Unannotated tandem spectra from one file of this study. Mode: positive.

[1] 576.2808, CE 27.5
#1 445.8144|358
#2 236.7554|277
#3 229.1231|323
#4 200.8050|270
#5 149.0234|429
#6 109.1021|364
#7 105.0191|270
#8 95.0860|913
#9 93.0706|460
#10 81.0706|982
#11 79.0550|465
#12 67.0552|999
#13 62.0610|644
#14 57.0708|551
#15 55.0551|488

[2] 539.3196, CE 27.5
#1 539.3196|999
#2 203.0537|6
#3 86.0972|7
#4 69.9362|15

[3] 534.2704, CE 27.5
#1 534.2773|159
#2 500.9480|137
#3 98.2073|235
#4 72.2553|112
#5 69.3176|999
#6 65.9450|122

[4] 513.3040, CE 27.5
#1 513.3038|999
#2 393.3651|6
#3 352.9155|5
#4 283.2640|8
#5 256.2631|6
#6 247.8100|5
#7 203.0531|7
#8 191.8732|6
#9 185.0419|6
#10 135.0812|5
#11 133.1016|7
#12 107.0861|5
#13 105.0707|6
#14 93.0704|8
#15 81.0707|9
#16 79.0548|6
#17 69.9681|5
#18 67.0552|6

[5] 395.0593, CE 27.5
#1 395.0591|999
#2 377.0490|32
#3 345.0256|20
#4 314.1604|12
#5 98.9759|17
#6 85.0289|11
#7 69.9403|24
#8 69.9364|20
#9 61.9774|10

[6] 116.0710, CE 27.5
#1 116.0710|90
#2 70.0660|999

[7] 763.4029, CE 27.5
#1 763.4020|999
#2 717.4111|13
#3 485.1714|35
#4 453.7275|13
#5 424.0417|12
#6 418.0468|12
#7 299.1021|11
#8 184.0741|11
#9 182.9181|13
#10 133.1018|13
#11 95.0861|16
#12 93.0708|14
#13 81.0708|19
#14 81.0340|17
#15 69.0344|15

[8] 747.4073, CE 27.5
#1 747.4086|999
#2 697.3673|16
#3 453.7260|10
#4 195.0038|18
#5 133.0859|14
#6 131.0855|10
#7 124.8833|10
#8 109.1015|11
#9 95.0862|13
#10 89.0602|20
#11 82.9960|10
#12 81.0709|12
#13 69.0704|9
#14 67.0551|13
#15 59.0498|29
#16 57.0707|10
#17 52.0269|11

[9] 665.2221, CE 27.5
#1 665.2225|999
#2 236.8313|10
#3 133.1022|11
#4 70.2027|34

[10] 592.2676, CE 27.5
#1 592.2671|999
#2 445.2005|313
#3 419.2329|124
#4 270.7756|102

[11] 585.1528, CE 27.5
#1 469.1044|192
#2 425.1144|98
#3 423.0994|165
#4 365.0942|103
#5 319.0878|142
#6 307.0515|107
#7 305.0729|106
#8 277.0772|98
#9 275.0619|143
#10 263.0617|305
#11 259.0665|156
#12 245.0511|999
#13 227.0405|95
#14 221.0506|91
#15 217.0563|197
#16 215.0405|111
#17 203.0402|260
#18 199.0458|89
#19 197.0297|141
#20 191.0404|155
#21 185.0297|447
#22 173.0662|104
#23 173.0298|362
#24 171.0505|134
#25 167.0192|146
#26 161.0298|743
#27 157.0349|133
#28 155.0191|293
#29 145.0349|254
#30 143.0192|631
#31 131.0193|148
#32 127.0245|113
#33 119.0193|306
#34 113.0089|85
#35 101.0089|309
#36 98.9761|87

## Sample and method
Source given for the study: Euonymus alatus
MS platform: Q Exactive
Title: Reference metabolome of Euonymus alatus, several tissues, redundant spectra removed
